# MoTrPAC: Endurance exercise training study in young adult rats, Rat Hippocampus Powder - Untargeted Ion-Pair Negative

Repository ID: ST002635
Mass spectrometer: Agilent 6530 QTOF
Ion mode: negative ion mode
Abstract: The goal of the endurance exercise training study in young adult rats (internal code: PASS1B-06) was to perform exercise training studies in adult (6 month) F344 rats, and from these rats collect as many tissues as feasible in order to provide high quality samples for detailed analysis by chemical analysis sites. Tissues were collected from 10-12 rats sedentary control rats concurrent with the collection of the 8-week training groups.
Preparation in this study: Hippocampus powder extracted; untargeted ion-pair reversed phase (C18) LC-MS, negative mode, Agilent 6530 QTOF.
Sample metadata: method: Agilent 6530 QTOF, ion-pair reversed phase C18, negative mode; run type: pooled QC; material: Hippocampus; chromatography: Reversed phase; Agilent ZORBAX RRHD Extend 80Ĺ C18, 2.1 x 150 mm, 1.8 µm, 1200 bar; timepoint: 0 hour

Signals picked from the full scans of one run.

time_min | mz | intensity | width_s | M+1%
2.65 | 638.969 | 2.1e3 | 12 | -
2.65 | 592.936 | 1.3e3 | 18 | -
2.65 | 510.934 | 1.3e3 | 22 | -
2.66 | 598.958 | 2.1e3 | 22 | -
2.66 | 299.006 | 2.1e3 | 22 | -
2.66 | 580.986 | 1.7e3 | 17 | -
2.66 | 482.982 | 1.7e3 | 22 | -
2.66 | 492.943 | 1.3e3 | 14 | -
2.66 | 529.925 | 1.3e3 | 19 | -
2.66 | 662.988 | 1.2e3 | 22 | -
2.66 | 714.961 | 1.2e3 | 12 | -
2.66 | 616.935 | 1.1e3 | 9 | -
2.68 | 217.003 | 3.9e3 | 22 | -
2.68 | 545.014 | 1.9e3 | 12 | -
2.68 | 574.949 | 1.8e3 | 23 | -
2.68 | 398.982 | 1.7e3 | 25 | -
2.68 | 498.982 | 1.6e3 | 25 | -
2.68 | 576.939 | 1.4e3 | 14 | -
2.68 | 720.972 | 1.3e3 | 16 | -
2.68 | 518.950 | 1.2e3 | 5 | -
2.70 | 616.926 | 1.4e3 | 16 | -
2.70 | 416.978 | 1.3e3 | 22 | -
2.70 | 514.954 | 1.3e3 | 23 | -
2.71 | 463.012 | 3.4e3 | 20 | -
2.71 | 234.976 | 2.5e3 | 24 | -
2.71 | 516.954 | 2.2e3 | 20 | -
2.71 | 562.986 | 1.7e3 | 18 | -
2.71 | 734.924 | 1.5e3 | 12 | -
2.71 | 159.940 | 1.4e3 | 23 | -
2.71 | 640.964 | 1.4e3 | 19 | -
2.71 | 534.920 | 1.3e3 | 20 | -
2.71 | 698.926 | 1.2e3 | 13 | -
2.73 | 532.927 | 1.5e3 | 6 | -
2.73 | 422.997 | 1.5e3 | 23 | -
2.75 | 456.995 | 2.1e3 | 18 | -
2.76 | 216.854 | 3.6e3 | 23 | -
2.76 | 511.950 | 1.3e3 | 21 | -
2.78 | 480.986 | 3.2e3 | 22 | -
2.78 | 638.972 | 1.8e3 | 12 | -
2.78 | 614.919 | 1.3e3 | 14 | -
2.83 | 650.925 | 1.3e3 | 11 | -
2.94 | 129.061 | 1.7e3 | 13 | -
3.09 | 130.944 | 2.0e3 | 18 | -
3.09 | 492.941 | 1.3e3 | 7 | -
3.13 | 574.945 | 1.7e3 | 21 | -
3.13 | 141.017 | 1.6e3 | 22 | -
3.14 | 580.983 | 1.3e3 | 30 | -
3.18 | 392.965 | 1.5e3 | 32 | -
3.18 | 616.923 | 1.2e3 | 15 | -
3.19 | 159.940 | 1.4e3 | 30 | -
3.21 | 447.921 | 1.2e3 | 31 | -
3.24 | 532.925 | 1.6e3 | 8 | -
3.24 | 558.964 | 1.5e3 | 34 | -
3.26 | 474.968 | 1.9e3 | 23 | -
3.26 | 638.972 | 1.4e3 | 24 | -
3.26 | 236.972 | 1.2e3 | 32 | -
3.28 | 480.983 | 2.1e3 | 22 | -
3.28 | 476.965 | 1.2e3 | 16 | -
3.28 | 494.935 | 1.2e3 | 32 | -
3.38 | 529.922 | 1.8e3 | 28 | -
3.46 | 434.952 | 1.2e3 | 27 | -
3.49 | 576.938 | 1.7e3 | 11 | -
3.49 | 574.941 | 1.4e3 | 18 | -
3.51 | 429.950 | 1.6e3 | 29 | -
3.51 | 598.959 | 1.4e3 | 25 | -
3.53 | 102.976 | 2.9e3 | 13 | -
3.53 | 365.920 | 1.2e3 | 8 | -
3.56 | 267.074 | 2.5e3 | 5 | -
3.56 | 535.155 | 2.0e3 | 5 | -
3.58 | 436.109 | 3.2e3 | 7 | 25
3.58 | 353.029 | 2.7e3 | 12 | -
3.59 | 700.047 | 1.3e3 | 7 | -
3.61 | 337.063 | 2.0e3 | 5 | -
3.63 | 247.973 | 1.3e3 | 17 | -
3.63 | 617.098 | 1.3e3 | 21 | -
3.64 | 478.099 | 1.6e3 | 20 | -
3.66 | 227.961 | 4.3e3 | 18 | -
3.66 | 346.011 | 1.9e3 | 26 | -
3.68 | 100.934 | 4.0e3 | 16 | -
3.68 | 165.960 | 1.6e3 | 13 | -
3.68 | 247.970 | 1.5e3 | 6 | -
3.69 | 332.050 | 2.0e3 | 9 | -
3.69 | 133.924 | 1.3e3 | 7 | -
3.71 | 181.976 | 1.7e3 | 8 | -
3.71 | 98.025 | 1.7e3 | 14 | -
3.71 | 243.976 | 1.3e3 | 14 | -
3.73 | 184.972 | 4.0e3 | 19 | -
3.73 | 349.019 | 2.7e3 | 24 | -
3.74 | 201.981 | 5.2e3 | 19 | 19
3.76 | 293.099 | 1.8e3 | 4 | -
3.79 | 347.018 | 1.5e3 | 14 | -
3.79 | 368.000 | 1.5e3 | 11 | -
3.79 | 351.014 | 1.2e3 | 21 | -
3.81 | 246.973 | 4.1e3 | 19 | -
3.83 | 678.064 | 1.5e3 | 24 | 45
3.84 | 216.962 | 2.0e3 | 18 | -
3.84 | 316.084 | 1.3e3 | 7 | -
3.91 | 515.046 | 2.5e3 | 14 | -
3.91 | 516.048 | 1.7e3 | 9 | -
3.91 | 537.027 | 1.2e3 | 13 | -
3.93 | 718.019 | 1.4e3 | 6 | 54
3.94 | 500.081 | 1.6e3 | 12 | -
3.94 | 522.063 | 1.4e3 | 11 | -
3.94 | 538.031 | 1.3e3 | 7 | -
3.94 | 723.031 | 1.2e3 | 8 | -
3.96 | 700.044 | 1.3e3 | 12 | 64
3.99 | 429.138 | 1.3e3 | 13 | -
4.04 | 451.120 | 1.2e3 | 10 | -
4.06 | 102.976 | 2.2e3 | 13 | -
4.06 | 216.854 | 1.6e3 | 16 | -
4.08 | 217.004 | 1.7e3 | 13 | -
4.08 | 199.851 | 1.6e3 | 11 | -
4.08 | 234.976 | 1.3e3 | 11 | -
4.08 | 118.926 | 1.2e3 | 11 | -
4.08 | 194.906 | 1.2e3 | 12 | -
4.09 | 429.949 | 1.5e3 | 7 | -
4.09 | 623.889 | 1.2e3 | 7 | -
4.11 | 141.017 | 1.8e3 | 5 | -
4.11 | 516.955 | 1.2e3 | 6 | -
4.13 | 392.965 | 1.5e3 | 6 | -
4.13 | 130.945 | 1.4e3 | 9 | -
4.14 | 447.922 | 1.2e3 | 11 | -
4.24 | 698.212 | 1.4e3 | 6 | 45
4.24 | 287.050 | 1.4e3 | 13 | -
4.24 | 309.032 | 1.2e3 | 14 | -
4.26 | 415.122 | 2.8e3 | 7 | -
4.26 | 442.070 | 1.7e3 | 16 | -
4.28 | 317.981 | 3.0e3 | 12 | -
4.28 | 318.987 | 3.0e3 | 10 | -
4.28 | 133.924 | 2.0e3 | 9 | -
4.28 | 601.071 | 1.2e3 | 7 | -
4.29 | 232.957 | 3.0e3 | 7 | -
4.29 | 636.966 | 1.4e3 | 12 | -
4.31 | 125.965 | 3.6e3 | 9 | -
4.31 | 320.987 | 3.1e3 | 11 | 20
4.31 | 622.002 | 1.8e3 | 11 | -
4.31 | 144.977 | 1.5e3 | 8 | -
4.33 | 100.934 | 4.1e3 | 9 | -
4.33 | 88.041 | 1.6e3 | 5 | -
4.33 | 643.985 | 1.2e3 | 13 | -
4.33 | 639.973 | 1.2e3 | 11 | -
4.34 | 473.000 | 1.9e3 | 13 | -
4.38 | 303.015 | 1.9e3 | 16 | -
4.44 | 498.173 | 2.4e3 | 10 | 37
4.49 | 365.135 | 2.7e3 | 15 | 34
4.51 | 183.015 | 1.2e3 | 11 | -
4.52 | 216.854 | 2.5e3 | 8 | -
4.54 | 199.852 | 1.4e3 | 24 | -
4.57 | 529.923 | 1.5e3 | 7 | -
4.57 | 392.965 | 1.4e3 | 10 | -
4.59 | 365.919 | 1.5e3 | 17 | -
4.59 | 492.946 | 1.2e3 | 10 | -
4.66 | 404.064 | 1.7e3 | 12 | -
4.66 | 164.072 | 1.3e3 | 10 | -
4.66 | 117.929 | 1.2e3 | 19 | -
4.66 | 504.038 | 1.1e3 | 4 | -
4.67 | 337.026 | 2.1e3 | 9 | -
4.67 | 442.084 | 2.1e3 | 8 | -
4.67 | 377.938 | 1.8e3 | 7 | -
4.67 | 422.038 | 1.5e3 | 11 | -
4.67 | 470.976 | 1.3e3 | 13 | -
4.67 | 486.066 | 1.2e3 | 8 | -
4.67 | 501.030 | 1.2e3 | 14 | -
4.69 | 322.061 | 1.8e3 | 11 | -
4.69 | 351.132 | 1.5e3 | 6 | -
4.69 | 427.119 | 1.5e3 | 7 | -
4.69 | 443.089 | 1.3e3 | 7 | -
4.69 | 445.091 | 1.2e3 | 8 | -
4.71 | 498.022 | 1.5e3 | 8 | -
4.71 | 634.980 | 1.3e3 | 8 | -
4.72 | 246.075 | 1.7e3 | 8 | -
4.72 | 201.958 | 1.5e3 | 21 | -
4.76 | 118.925 | 1.7e3 | 40 | -
4.76 | 419.031 | 1.1e3 | 11 | -
4.77 | 652.179 | 1.6e3 | 12 | -
4.82 | 234.976 | 2.1e3 | 10 | -
4.82 | 529.926 | 1.8e3 | 21 | -
4.86 | 383.114 | 1.4e3 | 15 | -
4.86 | 660.057 | 1.3e3 | 9 | -
4.87 | 606.038 | 1.9e3 | 19 | 48
4.87 | 620.137 | 1.4e3 | 13 | -
4.89 | 428.027 | 5.1e3 | 15 | -
4.89 | 975.206 | 4.0e3 | 9 | 33
4.91 | 997.189 | 1.8e3 | 9 | 53
4.91 | 603.039 | 1.7e3 | 13 | -
4.91 | 660.051 | 1.4e3 | 22 | -
4.92 | 569.103 | 5.0e3 | 16 | -
4.92 | 601.040 | 1.4e3 | 14 | -
4.92 | 627.016 | 1.4e3 | 10 | 45
4.94 | 134.895 | 1.4e3 | 25 | -
4.94 | 634.154 | 1.3e3 | 15 | -
4.96 | 645.089 | 2.6e3 | 15 | -
4.96 | 392.966 | 1.2e3 | 20 | -
4.97 | 511.951 | 1.2e3 | 55 | -
4.99 | 429.028 | 1.2e3 | 16 | -
5.01 | 130.944 | 2.8e3 | 17 | -
5.01 | 141.017 | 2.0e3 | 12 | -
5.07 | 474.968 | 1.6e3 | 27 | -
5.07 | 504.934 | 1.4e3 | 13 | -
5.09 | 291.989 | 1.6e3 | 60 | -
